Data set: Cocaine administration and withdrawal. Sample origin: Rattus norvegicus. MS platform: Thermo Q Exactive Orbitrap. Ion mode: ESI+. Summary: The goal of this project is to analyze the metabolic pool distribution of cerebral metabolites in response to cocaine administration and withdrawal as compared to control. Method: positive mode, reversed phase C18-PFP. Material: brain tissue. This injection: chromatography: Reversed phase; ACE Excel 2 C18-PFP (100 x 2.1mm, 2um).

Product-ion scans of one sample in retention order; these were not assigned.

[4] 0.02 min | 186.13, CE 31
- big peaks (over 30%): 167.09; 169.04; 170.00
- mid-size peaks (10 to 30%): 95.05; 110.08; 120.03; 123.12; 142.98; 168.20
- small peaks (up to 10%): 77.05; 100.08; 104.14; 111.20; 125.09; 126.04; 138.22; 139.14; 140.18; 149.12; 151.07; 153.17; 157.22; 158.22

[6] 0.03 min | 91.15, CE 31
- big peaks (over 30%): 73.24
- small peaks (up to 10%): 72.60; 75.19

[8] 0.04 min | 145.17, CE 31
- big peaks (over 30%): 85.12; 127.05
- mid-size peaks (10 to 30%): 99.11
- small peaks (up to 10%): 86.14; 98.24; 102.03; 103.17; 126.14

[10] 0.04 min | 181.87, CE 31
- big peaks (over 30%): 133.15; 134.15; 135.13
- mid-size peaks (10 to 30%): 163.25; 164.04
- small peaks (up to 10%): 105.15; 123.21; 136.12; 138.15; 140.08; 149.03; 153.20; 154.14; 160.88; 162.00; 165.06

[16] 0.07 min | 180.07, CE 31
- big peaks (over 30%): 133.10; 134.13; 162.07; 163.16
- mid-size peaks (10 to 30%): 135.18; 151.01; 152.13; 161.31
- small peaks (up to 10%): 105.02; 109.29; 119.34; 121.26; 123.04; 132.28; 137.13; 138.16; 139.02; 144.96; 146.97; 148.00; 150.12; 164.18; 165.11

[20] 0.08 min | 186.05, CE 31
- big peaks (over 30%): 167.07; 169.00; 170.01
- mid-size peaks (10 to 30%): 95.03; 110.12; 119.99; 139.17; 142.90; 157.07; 168.14
- small peaks (up to 10%): 77.18; 100.17; 104.11; 111.09; 123.23; 125.22; 126.13; 138.17; 140.16; 149.24; 151.06; 153.07; 158.14

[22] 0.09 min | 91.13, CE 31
- big peaks (over 30%): 73.09
- small peaks (up to 10%): 72.18

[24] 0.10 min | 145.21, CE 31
- big peaks (over 30%): 85.12; 127.07
- mid-size peaks (10 to 30%): 99.09
- small peaks (up to 10%): 86.19; 98.17; 101.98; 103.13; 126.12

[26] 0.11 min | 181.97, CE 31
- big peaks (over 30%): 133.10; 134.14; 135.12; 164.01
- mid-size peaks (10 to 30%): 163.32
- small peaks (up to 10%): 105.13; 136.18; 138.13; 139.15; 153.07; 154.11; 161.10; 162.05; 165.04

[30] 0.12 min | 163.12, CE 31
- big peaks (over 30%): 89.07; 107.07; 146.02
- mid-size peaks (10 to 30%): 117.07; 132.03; 133.92; 145.02
- small peaks (up to 10%): 91.11; 100.92; 105.09; 116.13; 118.02; 119.07; 121.06; 127.11; 131.10; 135.11; 135.94; 144.05; 147.13; 149.00; 150.00

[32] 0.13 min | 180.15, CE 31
- big peaks (over 30%): 133.16; 134.15; 162.09; 163.15
- mid-size peaks (10 to 30%): 135.14; 152.08; 161.03
- small peaks (up to 10%): 105.17; 121.16; 123.14; 132.18; 137.13; 138.29; 145.08; 147.98; 150.25; 151.08; 153.21

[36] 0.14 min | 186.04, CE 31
- big peaks (over 30%): 167.10; 169.11; 170.04
- mid-size peaks (10 to 30%): 95.07; 104.13; 110.19; 120.11; 139.19; 143.10; 157.11; 168.30
- small peaks (up to 10%): 77.11; 100.08; 111.11; 123.25; 125.10; 126.07; 138.18; 140.04; 141.15; 142.49; 149.27; 151.08; 153.12; 158.13

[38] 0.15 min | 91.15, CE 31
- big peaks (over 30%): 73.16

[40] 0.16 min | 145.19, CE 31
- big peaks (over 30%): 85.15; 127.06
- mid-size peaks (10 to 30%): 99.11
- small peaks (up to 10%): 86.20; 98.13; 102.00; 103.15; 128.04

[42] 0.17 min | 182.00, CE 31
- big peaks (over 30%): 133.10; 134.14; 135.13; 164.05
- mid-size peaks (10 to 30%): 163.22
- small peaks (up to 10%): 105.05; 123.14; 136.15; 138.14; 139.09; 140.01; 153.11; 154.10; 162.03; 165.05

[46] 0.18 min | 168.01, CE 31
- big peaks (over 30%): 139.12; 149.08; 150.03; 151.09
- mid-size peaks (10 to 30%): 107.01; 109.18; 121.12; 122.11; 123.13; 125.22; 140.20
- small peaks (up to 10%): 81.27; 93.21; 95.19; 98.16; 105.09; 108.12; 111.15; 120.12; 124.19; 126.22; 131.12; 132.22; 135.02; 141.08; 153.13

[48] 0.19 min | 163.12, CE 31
- big peaks (over 30%): 107.12; 145.95
- mid-size peaks (10 to 30%): 89.13; 117.05; 131.99; 133.89; 145.07
- small peaks (up to 10%): 100.52; 101.21; 105.12; 116.09; 117.95; 119.12; 121.16; 135.09; 136.04; 144.01; 147.06; 149.05

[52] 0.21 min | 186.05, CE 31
- big peaks (over 30%): 167.10; 169.04; 170.10
- mid-size peaks (10 to 30%): 104.04; 110.12; 120.07; 143.12; 168.19
- small peaks (up to 10%): 77.04; 95.10; 100.17; 111.17; 123.12; 139.15; 140.10; 142.51; 149.16; 151.08; 157.09; 158.15

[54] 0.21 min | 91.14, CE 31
- big peaks (over 30%): 73.15

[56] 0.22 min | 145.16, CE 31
- big peaks (over 30%): 85.11; 127.08
- mid-size peaks (10 to 30%): 99.16
- small peaks (up to 10%): 86.11; 98.15; 101.96; 103.20; 117.17; 126.25

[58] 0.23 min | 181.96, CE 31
- big peaks (over 30%): 133.11; 134.13; 135.11; 163.97
- mid-size peaks (10 to 30%): 163.23
- small peaks (up to 10%): 105.14; 136.09; 138.31; 140.06; 153.13; 154.12; 161.05; 162.00; 165.06

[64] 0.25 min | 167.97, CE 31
- big peaks (over 30%): 121.07; 139.11; 149.10; 150.04; 151.10
- mid-size peaks (10 to 30%): 107.20; 122.14; 123.07; 125.12; 140.12
- small peaks (up to 10%): 81.17; 95.22; 105.03; 109.23; 111.13; 124.10; 126.14; 131.11; 135.07; 136.08; 137.19; 141.09; 148.45

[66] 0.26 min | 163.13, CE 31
- big peaks (over 30%): 107.08
- mid-size peaks (10 to 30%): 89.15; 117.12; 132.05; 133.93; 145.15; 145.98
- small peaks (up to 10%): 100.60; 101.28; 105.09; 116.32; 118.08; 119.09; 121.15; 127.11; 135.07; 136.06; 144.15; 147.06; 149.15

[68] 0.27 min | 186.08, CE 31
- big peaks (over 30%): 167.13; 169.22; 170.05
- mid-size peaks (10 to 30%): 95.04; 110.07; 120.11; 142.89; 168.36
- small peaks (up to 10%): 77.14; 100.16; 104.08; 111.14; 123.14; 125.14; 138.09; 139.10; 140.09; 141.19; 149.07; 150.29; 151.06; 153.13; 157.25; 158.14

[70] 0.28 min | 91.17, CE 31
- big peaks (over 30%): 73.14
- small peaks (up to 10%): 63.02

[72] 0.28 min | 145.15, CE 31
- big peaks (over 30%): 85.12; 127.01
- mid-size peaks (10 to 30%): 99.11
- small peaks (up to 10%): 86.15; 98.12; 101.99; 103.10

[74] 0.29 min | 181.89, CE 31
- big peaks (over 30%): 133.13; 134.16; 135.10; 164.00
- mid-size peaks (10 to 30%): 163.32
- small peaks (up to 10%): 105.13; 123.12; 136.17; 138.13; 140.08; 148.95; 153.16; 154.13; 160.95; 161.95; 165.08

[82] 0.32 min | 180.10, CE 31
- big peaks (over 30%): 133.12; 134.11; 162.06; 163.04
- mid-size peaks (10 to 30%): 135.19; 151.05; 152.04; 161.19
- small peaks (up to 10%): 105.06; 122.97; 132.16; 137.11; 138.19; 144.44; 145.11; 146.93; 149.94

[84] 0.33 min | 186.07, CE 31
- big peaks (over 30%): 167.07; 169.08; 170.04
- mid-size peaks (10 to 30%): 104.07; 110.10; 120.08; 123.10; 139.12; 143.05; 157.11; 168.19
- small peaks (up to 10%): 77.16; 95.15; 100.13; 111.22; 125.17; 126.18; 138.26; 140.16; 142.44; 149.18; 150.30; 151.12; 153.16; 158.15

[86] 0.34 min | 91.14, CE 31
- big peaks (over 30%): 73.08

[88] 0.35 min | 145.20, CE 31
- big peaks (over 30%): 85.12; 127.06
- mid-size peaks (10 to 30%): 99.10
- small peaks (up to 10%): 86.13; 98.21; 101.99; 103.12; 126.13

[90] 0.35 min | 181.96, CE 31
- big peaks (over 30%): 133.15; 134.12; 135.09; 163.97
- mid-size peaks (10 to 30%): 163.25
- small peaks (up to 10%): 105.14; 123.14; 136.18; 139.18; 140.14; 153.10; 154.16; 161.07; 162.07; 165.16

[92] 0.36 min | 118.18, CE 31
- big peaks (over 30%): 72.23
- mid-size peaks (10 to 30%): 75.13; 90.17; 100.07; 101.12; 118.04
- small peaks (up to 10%): 58.16; 59.19; 70.33; 71.25; 73.18; 76.07; 85.13; 86.23; 89.12; 91.16; 99.03

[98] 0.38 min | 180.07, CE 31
- big peaks (over 30%): 133.13; 134.14; 161.96; 163.04
- mid-size peaks (10 to 30%): 135.18; 150.98; 152.06; 161.01
- small peaks (up to 10%): 105.21; 123.16; 132.29; 137.13; 138.13; 145.14; 147.05; 147.99; 149.02; 149.88; 153.17; 165.13

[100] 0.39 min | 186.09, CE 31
- big peaks (over 30%): 167.08; 169.08; 170.09
- mid-size peaks (10 to 30%): 110.19; 120.01; 139.15; 142.91; 168.27
- small peaks (up to 10%): 77.12; 95.15; 100.06; 104.14; 111.18; 123.17; 125.07; 126.20; 138.12; 140.07; 149.14; 151.19; 153.15; 157.16; 158.14

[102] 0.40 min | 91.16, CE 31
- big peaks (over 30%): 73.11

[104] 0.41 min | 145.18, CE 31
- big peaks (over 30%): 85.13; 127.08
- mid-size peaks (10 to 30%): 99.08
- small peaks (up to 10%): 86.11; 98.15; 101.99; 103.20; 126.13

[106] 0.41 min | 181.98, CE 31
- big peaks (over 30%): 133.17; 134.14; 135.17; 163.96
- mid-size peaks (10 to 30%): 163.24
- small peaks (up to 10%): 105.08; 123.17; 136.18; 138.39; 139.27; 140.17; 153.13; 154.16; 161.94; 165.09

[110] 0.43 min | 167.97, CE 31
- big peaks (over 30%): 121.10; 139.10; 140.17; 149.10; 150.06; 151.16
- mid-size peaks (10 to 30%): 107.24; 122.13; 123.11; 125.06; 126.20
- small peaks (up to 10%): 81.09; 93.18; 95.19; 97.17; 98.22; 105.18; 108.11; 109.24; 111.25; 120.14; 124.13; 130.20; 131.13; 135.07; 136.12; 137.15; 141.13

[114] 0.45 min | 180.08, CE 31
- big peaks (over 30%): 133.13; 134.12; 162.01; 163.05
- mid-size peaks (10 to 30%): 135.15; 150.94; 152.06; 161.17
- small peaks (up to 10%): 105.17; 119.15; 123.18; 132.18; 137.06; 138.24; 145.05; 147.03; 148.13; 153.15
